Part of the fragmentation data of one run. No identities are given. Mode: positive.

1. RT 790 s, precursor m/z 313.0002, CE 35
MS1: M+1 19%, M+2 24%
59.0482 ... 87, 79.0741 ... 89, 82.0220 ... 95, 89.8868 ... 99
91.0547 ... 999, 105.1172 ... 90, 120.0189 ... 98, 134.9990 ... 162
149.0237 ... 373, 158.0156 ... 254, 176.0256 ... 321, 181.0309 ... 97
199.0421 ... 208, 220.1323 ... 81, 220.1842 ... 385, 249.0770 ... 135
271.9305 ... 214, 282.9360 ... 104, 286.9067 ... 574, 289.9409 ... 313
298.8789 ... 119, 304.9172 ... 627, 307.9375 ... 152, 309.0643 ... 93

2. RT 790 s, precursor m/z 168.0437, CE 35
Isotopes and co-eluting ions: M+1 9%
59.9677 ... 24, 63.0923 ... 24, 65.9776 ... 25, 75.8932 ... 24
75.9895 ... 27, 79.0906 ... 27, 84.0121 ... 56, 95.0609 ... 29
102.0224 ... 748, 109.9046 ... 27, 120.0327 ... 618, 121.9941 ... 47
122.0120 ... 305, 125.0381 ... 48, 140.0041 ... 52, 140.0224 ... 129
143.0483 ... 46, 145.0097 ... 185, 145.0278 ... 999, 163.0205 ... 177
163.0384 ... 325, 168.0438 ... 110

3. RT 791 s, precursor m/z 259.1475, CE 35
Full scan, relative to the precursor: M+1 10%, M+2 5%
50.9901 ... 75, 107.9152 ... 59, 123.9636 ... 72, 189.1638 ... 85
191.9571 ... 93, 194.9503 ... 117, 195.8655 ... 69, 209.9680 ... 153
210.9651 ... 82, 212.9620 ... 241, 212.9767 ... 999, 216.0857 ... 638
217.1593 ... 132, 235.9924 ... 666

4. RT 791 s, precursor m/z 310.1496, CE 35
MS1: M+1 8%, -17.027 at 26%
87.0447 ... 536, 91.9199 ... 166, 104.0525 ... 163, 118.9594 ... 156
193.9906 ... 703, 206.1024 ... 264, 212.0014 ... 408, 216.9691 ... 999
217.0067 ... 617, 235.0171 ... 437, 245.9982 ... 178, 251.0144 ... 185
252.8886 ... 164

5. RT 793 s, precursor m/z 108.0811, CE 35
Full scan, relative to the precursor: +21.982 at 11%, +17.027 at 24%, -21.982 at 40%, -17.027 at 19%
73.0337 ... 13, 84.0065 ... 12, 88.0191 ... 13, 91.0474 ... 14
108.0812 ... 999

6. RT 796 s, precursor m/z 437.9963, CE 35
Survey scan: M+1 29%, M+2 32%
61.9554 ... 231, 62.9004 ... 206, 78.0690 ... 200, 89.0602 ... 255
227.0154 ... 244, 239.1489 ... 390, 274.9592 ... 999, 300.1293 ... 208
421.6547 ... 244

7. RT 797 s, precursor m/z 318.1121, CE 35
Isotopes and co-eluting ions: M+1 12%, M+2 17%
52.9427 ... 30, 54.0410 ... 24, 54.8964 ... 29, 69.8818 ... 35
75.9440 ... 36, 88.0766 ... 40, 128.0558 ... 36, 160.8104 ... 37
195.1482 ... 30, 197.8335 ... 37, 201.0069 ... 64, 202.7700 ... 33
219.0175 ... 95, 230.0335 ... 125, 248.0439 ... 413, 254.0335 ... 267
268.0492 ... 80, 268.9466 ... 43, 270.0644 ... 226, 272.0443 ... 153
272.0806 ... 177, 286.0604 ... 52, 288.0757 ... 154, 290.0909 ... 688
291.1216 ... 36, 293.0804 ... 47, 294.9375 ... 89, 295.0959 ... 795
313.1068 ... 999, 318.1129 ... 129

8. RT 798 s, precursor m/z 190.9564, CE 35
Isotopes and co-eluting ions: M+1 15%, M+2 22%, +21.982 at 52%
61.9396 ... 56, 64.0215 ... 48, 66.9640 ... 62, 108.9046 ... 68
117.0743 ... 116, 190.9565 ... 999

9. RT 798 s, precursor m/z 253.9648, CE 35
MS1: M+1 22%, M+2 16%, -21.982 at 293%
56.0505 ... 29, 69.8930 ... 21, 99.9989 ... 23, 118.8371 ... 20
212.9385 ... 910, 214.2441 ... 299, 214.2569 ... 59, 230.9490 ... 999
248.9468 ... 380, 253.9650 ... 149

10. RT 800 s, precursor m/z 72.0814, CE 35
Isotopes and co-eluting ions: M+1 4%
53.0394 ... 8, 55.0551 ... 223, 56.0503 ... 8, 57.0581 ... 74
72.0815 ... 999

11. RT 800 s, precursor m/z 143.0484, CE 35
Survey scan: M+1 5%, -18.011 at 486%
58.9393 ... 97, 76.0129 ... 119, 76.0434 ... 111, 82.0070 ... 90
97.0082 ... 222, 100.1126 ... 235, 120.0238 ... 999, 137.9978 ... 155

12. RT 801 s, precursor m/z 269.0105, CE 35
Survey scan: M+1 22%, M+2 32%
66.9476 ... 115, 67.9253 ... 109, 88.0221 ... 185, 90.0378 ... 225
92.9549 ... 113, 116.1280 ... 125, 128.0754 ... 101, 128.9539 ... 308
134.0273 ... 286, 134.9993 ... 331, 136.0429 ... 618, 153.0096 ... 568
158.0152 ... 625, 170.8280 ... 113, 176.0256 ... 999, 181.0309 ... 266
182.9473 ... 117, 183.8887 ... 114, 184.2392 ... 117, 192.1732 ... 102
198.9553 ... 102, 199.0414 ... 294, 219.8718 ... 233, 219.8848 ... 286
263.7710 ... 111, 264.9243 ... 166

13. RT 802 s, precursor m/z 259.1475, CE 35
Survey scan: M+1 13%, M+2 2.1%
80.8766 ... 82, 191.9577 ... 92, 194.9504 ... 86, 209.9681 ... 163
210.9643 ... 100, 212.9618 ... 211, 212.9764 ... 999, 212.9878 ... 145
216.0923 ... 632, 217.1591 ... 127, 230.9868 ... 84, 235.9924 ... 753
236.0043 ... 131, 253.9702 ... 86

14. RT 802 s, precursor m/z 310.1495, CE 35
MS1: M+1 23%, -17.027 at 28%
185.9585 ... 104, 193.9905 ... 334, 206.8265 ... 102, 212.0010 ... 255
214.7503 ... 999, 214.7628 ... 255, 216.9687 ... 644, 217.0065 ... 372
235.0164 ... 129

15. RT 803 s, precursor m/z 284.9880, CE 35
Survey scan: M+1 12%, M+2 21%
53.0390 ... 478, 65.9916 ... 392, 73.0754 ... 389, 128.9538 ... 999
150.9771 ... 558, 173.9928 ... 466, 227.0184 ... 366, 256.9819 ... 461
258.9485 ... 563

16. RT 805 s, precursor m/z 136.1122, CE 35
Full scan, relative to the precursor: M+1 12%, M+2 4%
121.0889 ... 25, 136.1123 ... 999

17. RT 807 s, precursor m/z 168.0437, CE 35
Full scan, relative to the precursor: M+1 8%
78.0226 ... 31, 84.0121 ... 62, 95.0607 ... 50, 101.0256 ... 35
102.0224 ... 767, 104.0016 ... 40, 120.0328 ... 585, 121.9937 ... 65
122.0120 ... 302, 123.0116 ... 45, 124.0875 ... 30, 125.0382 ... 46
126.0779 ... 38, 140.0042 ... 71, 140.0224 ... 190, 143.0487 ... 54
144.9695 ... 27, 145.0099 ... 135, 145.0279 ... 999, 150.0551 ... 25
163.0203 ... 185, 163.0384 ... 351, 168.0436 ... 150

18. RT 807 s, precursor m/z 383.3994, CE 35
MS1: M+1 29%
54.9084 ... 236, 55.0156 ... 206, 98.9925 ... 235, 101.0677 ... 240
126.0376 ... 344, 180.1242 ... 266, 193.1338 ... 274, 248.9473 ... 437
266.9580 ... 999, 267.9589 ... 457, 282.9348 ... 366, 284.9330 ... 268
290.9241 ... 324, 292.9379 ... 301, 308.9362 ... 300

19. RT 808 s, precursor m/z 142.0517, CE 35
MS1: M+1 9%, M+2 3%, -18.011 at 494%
68.8839 ... 100, 82.8948 ... 102, 96.0530 ... 123, 118.0350 ... 123
136.9964 ... 999

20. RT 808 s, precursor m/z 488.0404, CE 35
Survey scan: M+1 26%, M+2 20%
52.0012 ... 32, 59.9576 ... 33, 66.9644 ... 42, 68.0505 ... 34
72.8761 ... 36, 85.0113 ... 40, 98.0067 ... 50, 122.0715 ... 513
126.0375 ... 768, 132.8384 ... 35, 144.0479 ... 47, 160.8404 ... 37
170.0623 ... 36, 192.1055 ... 36, 192.7834 ... 33, 211.9636 ... 35
226.8773 ... 33, 242.0178 ... 44, 260.0293 ... 97, 275.0474 ... 40
281.9896 ... 35, 321.9839 ... 309, 336.8064 ... 34, 339.9953 ... 513
343.9605 ... 40, 345.0705 ... 34, 349.0973 ... 36, 350.9030 ... 44
361.9725 ... 105, 436.0180 ... 32, 447.0163 ... 122, 449.2148 ... 35
465.0251 ... 999, 483.0373 ... 68, 488.0411 ... 118

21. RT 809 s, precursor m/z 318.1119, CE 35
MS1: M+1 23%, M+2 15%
83.0848 ... 34, 117.8643 ... 32, 161.0028 ... 40, 201.0073 ... 63
215.0072 ... 65, 215.0196 ... 395, 219.0175 ... 124, 230.0338 ... 149
242.9671 ... 45, 248.0437 ... 472, 254.0331 ... 195, 268.0488 ... 98
270.0649 ... 170, 270.9602 ... 37, 272.0442 ... 166, 272.0801 ... 198
275.3295 ... 43, 286.0591 ... 49, 288.0755 ... 187, 290.0906 ... 737
292.9239 ... 49, 294.9379 ... 114, 294.9633 ... 45, 295.0959 ... 723
312.9720 ... 121, 313.1065 ... 999, 318.1122 ... 133

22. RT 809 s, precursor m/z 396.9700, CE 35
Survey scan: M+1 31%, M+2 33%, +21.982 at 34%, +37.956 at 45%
52.9512 ... 371, 119.1232 ... 364, 122.0434 ... 380, 192.9895 ... 629
211.0004 ... 621, 234.0162 ... 522, 262.9476 ... 399, 272.1342 ... 387
280.9026 ... 715, 325.1104 ... 388, 326.8864 ... 999, 327.3497 ... 429
328.8178 ... 386, 370.8998 ... 541, 389.2926 ... 429

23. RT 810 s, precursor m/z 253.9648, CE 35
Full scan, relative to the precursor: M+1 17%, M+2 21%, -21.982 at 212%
64.9115 ... 24, 71.0424 ... 21, 83.8843 ... 22, 121.1024 ... 24
165.1211 ... 27, 176.9923 ... 89, 212.9385 ... 825, 230.9490 ... 999
248.9469 ... 297, 253.9645 ... 139

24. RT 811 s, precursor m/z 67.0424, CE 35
53.8482 ... 733, 61.0116 ... 662, 67.0423 ... 999

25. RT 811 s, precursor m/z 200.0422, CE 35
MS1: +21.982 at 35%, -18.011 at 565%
83.8795 ... 128, 102.0224 ... 149, 113.1077 ... 295, 114.0672 ... 128
120.0328 ... 172, 132.9662 ... 220, 134.9639 ... 163, 135.9998 ... 311
146.0483 ... 137, 150.9766 ... 618, 152.9741 ... 385, 154.0104 ... 424
159.0158 ... 418, 172.0275 ... 259, 176.9515 ... 347, 176.9802 ... 259
177.0263 ... 696, 194.9875 ... 999

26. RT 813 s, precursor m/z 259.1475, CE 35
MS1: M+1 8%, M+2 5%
61.9787 ... 83, 64.9351 ... 101, 194.9506 ... 133, 199.1486 ... 95
209.9668 ... 111, 210.9651 ... 95, 212.9614 ... 166, 212.9763 ... 999
212.9880 ... 146, 214.0487 ... 106, 214.7499 ... 871, 214.7627 ... 373
217.1585 ... 259, 224.8936 ... 98, 231.1745 ... 97, 235.9921 ... 972
241.1588 ... 115, 241.2981 ... 92

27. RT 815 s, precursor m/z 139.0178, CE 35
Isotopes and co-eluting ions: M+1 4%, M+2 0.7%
56.9656 ... 999, 73.0576 ... 94, 82.9541 ... 83, 83.0611 ... 100
91.0422 ... 99, 97.9920 ... 150, 116.0023 ... 104, 131.8584 ... 89

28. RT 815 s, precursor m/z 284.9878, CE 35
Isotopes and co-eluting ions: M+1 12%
64.8859 ... 272, 64.9211 ... 318, 82.0549 ... 275, 128.9538 ... 999
150.9765 ... 366, 210.9994 ... 306, 227.0034 ... 343, 267.2256 ... 318

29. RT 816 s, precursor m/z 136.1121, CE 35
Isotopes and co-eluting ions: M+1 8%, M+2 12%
121.0890 ... 19, 136.1122 ... 999

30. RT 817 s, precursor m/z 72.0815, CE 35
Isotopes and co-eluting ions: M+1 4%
55.0550 ... 216, 56.0503 ... 6, 57.0581 ... 79, 72.0815 ... 999

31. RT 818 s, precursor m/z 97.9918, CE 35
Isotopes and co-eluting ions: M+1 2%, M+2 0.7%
56.9656 ... 999

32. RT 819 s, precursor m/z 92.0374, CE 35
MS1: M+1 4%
52.0190 ... 999, 62.0862 ... 80, 65.0267 ... 240, 66.0220 ... 87
67.0414 ... 71, 92.0373 ... 79

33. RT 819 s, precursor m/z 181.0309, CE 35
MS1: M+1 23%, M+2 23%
116.9887 ... 35, 134.9991 ... 799, 153.0096 ... 999, 158.0150 ... 333
176.0256 ... 502, 181.0309 ... 35

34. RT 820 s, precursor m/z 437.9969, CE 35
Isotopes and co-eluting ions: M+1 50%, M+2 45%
63.0910 ... 156, 69.8925 ... 164, 87.9587 ... 171, 107.9477 ... 172
116.0680 ... 167, 124.8347 ... 192, 218.1684 ... 999, 241.2160 ... 216
274.9602 ... 848

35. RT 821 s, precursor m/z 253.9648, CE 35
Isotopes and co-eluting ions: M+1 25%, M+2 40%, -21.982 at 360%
78.0618 ... 25, 79.0484 ... 20, 79.0623 ... 24, 94.8751 ... 24
99.9711 ... 23, 176.9920 ... 40, 212.9384 ... 872, 215.9679 ... 257
230.9488 ... 999, 248.9465 ... 317, 248.9768 ... 28, 253.9647 ... 178

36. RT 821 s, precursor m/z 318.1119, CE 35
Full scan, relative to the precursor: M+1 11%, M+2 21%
67.0963 ... 45, 69.8901 ... 35, 75.8747 ... 35, 76.0875 ... 34
128.0557 ... 44, 153.9476 ... 29, 196.1311 ... 37, 201.0071 ... 41
206.9342 ... 43, 217.0921 ... 27, 217.1037 ... 32, 219.0173 ... 111
224.9442 ... 40, 230.0329 ... 155, 248.0439 ... 454, 254.0334 ... 290
268.0486 ... 77, 270.0648 ... 204, 272.0437 ... 133, 272.0799 ... 141
286.0600 ... 60, 288.0747 ... 158, 290.0907 ... 756, 292.9234 ... 63
294.9367 ... 107, 295.0960 ... 730, 313.1067 ... 999, 318.1126 ... 117

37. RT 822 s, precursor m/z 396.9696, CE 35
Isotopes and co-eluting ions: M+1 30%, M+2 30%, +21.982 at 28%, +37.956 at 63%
192.9901 ... 612, 216.0052 ... 770, 234.0155 ... 509, 262.8917 ... 423
274.9599 ... 377, 280.9023 ... 750, 326.8861 ... 999, 351.3017 ... 449
370.9000 ... 475

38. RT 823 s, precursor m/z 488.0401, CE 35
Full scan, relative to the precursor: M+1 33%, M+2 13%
69.8795 ... 32, 76.9238 ... 30, 122.0715 ... 364, 126.0374 ... 661
160.9384 ... 31, 242.0174 ... 42, 260.0283 ... 94, 275.0503 ... 35
288.8932 ... 36, 298.9687 ... 44, 303.9746 ... 40, 306.9017 ... 54
321.9837 ... 316, 339.9946 ... 439, 341.2192 ... 35, 343.9619 ... 31
361.9718 ... 62, 374.1198 ... 33, 384.1631 ... 36, 447.0143 ... 104
465.0247 ... 999, 483.0346 ... 56, 488.0420 ... 115

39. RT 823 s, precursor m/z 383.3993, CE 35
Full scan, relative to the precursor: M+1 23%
131.1136 ... 200, 168.9293 ... 205, 183.1291 ... 222, 207.8820 ... 221
231.1371 ... 251, 248.9481 ... 250, 249.9482 ... 286, 266.9582 ... 999
267.9590 ... 265, 290.9261 ... 642, 308.9359 ... 258

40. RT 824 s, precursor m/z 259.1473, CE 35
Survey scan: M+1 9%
127.9531 ... 81, 133.1018 ... 107, 209.9679 ... 214, 212.9616 ... 263
212.9760 ... 999, 212.9884 ... 339, 216.0500 ... 636, 216.0630 ... 212
217.1586 ... 182, 220.7988 ... 91, 230.2031 ... 99, 235.9923 ... 880
236.0038 ... 131

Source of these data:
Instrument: Q Exactive
Run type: standard
Method: HILIC positive mode DDA
Material: standard mix of compounds in water
Run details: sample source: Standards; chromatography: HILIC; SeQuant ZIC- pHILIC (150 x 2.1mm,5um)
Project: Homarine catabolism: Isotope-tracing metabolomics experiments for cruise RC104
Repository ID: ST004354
